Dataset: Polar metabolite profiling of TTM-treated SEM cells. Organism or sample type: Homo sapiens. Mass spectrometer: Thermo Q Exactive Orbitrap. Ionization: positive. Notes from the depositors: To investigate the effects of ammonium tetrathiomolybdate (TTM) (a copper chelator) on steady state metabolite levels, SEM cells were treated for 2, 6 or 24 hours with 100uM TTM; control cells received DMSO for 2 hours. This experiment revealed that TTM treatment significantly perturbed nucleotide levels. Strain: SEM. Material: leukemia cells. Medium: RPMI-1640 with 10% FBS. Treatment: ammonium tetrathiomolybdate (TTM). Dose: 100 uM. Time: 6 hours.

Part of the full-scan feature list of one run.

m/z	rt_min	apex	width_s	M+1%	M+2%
408.369	1.50	2.3e5	6	-	-
84.731	1.50	2.3e5	23	-	-
90.176	1.50	2.2e5	14	-	-
210.197	1.50	1.9e5	7	-	-
541.119	1.52	9.2e5	36	-	-
689.560	1.52	7.3e5	28	-	-
429.290	1.52	5.4e5	9	-	-
388.213	1.52	4.4e5	16	-	-
721.558	1.52	4.4e5	22	-	-
473.266	1.52	3.8e5	15	-	-
622.409	1.52	2.9e5	8	-	-
179.107	1.52	2.8e5	24	-	-
526.433	1.52	2.5e5	30	-	-
338.342	1.52	2.1e5	17	-	-
78.175	1.53	9.2e5	30	-	-
797.589	1.53	7.0e5	17	-	-
361.185	1.53	6.9e5	26	-	-
343.155	1.53	6.0e5	18	-	-
78.173	1.53	5.8e5	37	-	-
550.353	1.53	5.5e5	17	-	-
577.386	1.53	5.4e5	14	-	-
502.042	1.53	5.0e5	15	-	-
380.192	1.53	4.7e5	14	-	-
466.176	1.53	4.4e5	15	-	-
87.622	1.53	4.2e5	39	-	-
533.352	1.53	3.2e5	20	-	-
572.336	1.53	3.0e5	21	-	-
87.734	1.53	3.0e5	40	-	-
826.633	1.53	2.7e5	26	-	-
392.255	1.53	2.5e5	15	-	-
785.654	1.53	2.5e5	38	-	-
412.290	1.53	2.1e5	7	-	-
352.161	1.55	9.3e5	14	-	-
253.180	1.55	7.7e5	17	-	-
736.578	1.55	7.3e5	20	-	-
780.590	1.55	4.8e5	33	-	-
444.034	1.55	4.5e5	7	-	-
411.286	1.55	4.3e5	16	-	-
508.305	1.55	4.2e5	17	-	-
692.524	1.55	3.4e5	25	-	-
749.587	1.55	3.3e5	31	-	-
438.380	1.55	3.3e5	32	-	-
275.113	1.55	2.9e5	15	-	-
339.290	1.55	2.6e5	6	-	-
468.391	1.55	2.5e5	18	-	-
207.175	1.55	2.4e5	9	-	-
651.444	1.55	2.2e5	8	-	-
554.289	1.57	3.8e5	17	-	-
782.604	1.57	3.1e5	32	-	-
249.149	1.57	1.9e5	14	-	-
243.183	1.59	7.6e5	17	-	-
195.102	1.59	7.3e5	16	-	-
356.244	1.59	5.6e5	15	-	-
443.042	1.59	5.3e5	11	-	-
445.247	1.59	4.7e5	22	-	-
401.208	1.59	3.5e5	21	-	-
446.994	1.59	3.5e5	8	-	-
125.096	1.59	3.4e5	18	-	-
482.326	1.59	3.2e5	22	-	-
269.212	1.59	2.9e5	15	-	-
546.357	1.59	2.9e5	18	-	-
207.124	1.59	2.2e5	10	-	-
118.065	1.61	9.4e5	22	-	-
239.128	1.61	7.2e5	15	-	-
373.176	1.61	6.8e5	22	-	-
105.034	1.61	5.7e5	17	-	-
293.196	1.61	4.6e5	17	-	-
502.294	1.61	4.4e5	28	-	-
253.144	1.61	4.2e5	15	-	-
528.274	1.61	3.4e5	17	-	-
570.356	1.61	3.2e5	16	-	-
608.393	1.61	3.1e5	29	-	-
480.310	1.61	2.9e5	25	-	-
522.321	1.61	2.7e5	25	-	-
358.369	1.61	2.7e5	47	-	-
284.186	1.61	2.4e5	10	-	-
353.233	1.61	2.3e5	9	-	-
336.311	1.61	2.3e5	33	-	-
542.122	1.61	2.2e5	31	-	-
509.324	1.61	2.1e5	17	-	-
267.160	1.63	7.7e5	18	-	-
316.126	1.63	7.1e5	22	-	-
369.239	1.63	6.2e5	13	-	-
728.560	1.63	5.3e5	38	-	-
384.296	1.63	4.7e5	18	-	-
153.091	1.63	4.3e5	22	-	-
286.202	1.63	3.6e5	13	-	-
316.212	1.63	3.3e5	20	-	-
319.227	1.63	3.2e5	16	-	-
109.102	1.63	2.8e5	44	-	-
181.086	1.63	2.7e5	8	-	-
209.154	1.63	2.5e5	42	-	-
889.581	1.63	2.0e5	7	-	-
399.359	1.63	1.9e5	9	-	-
501.116	1.63	1.9e5	25	-	-
394.354	1.63	1.9e5	103	-	-
181.123	1.65	5.1e5	25	-	-
255.160	1.65	3.2e5	24	-	-
346.223	1.65	3.1e5	17	-	-
330.228	1.65	2.8e5	23	-	-
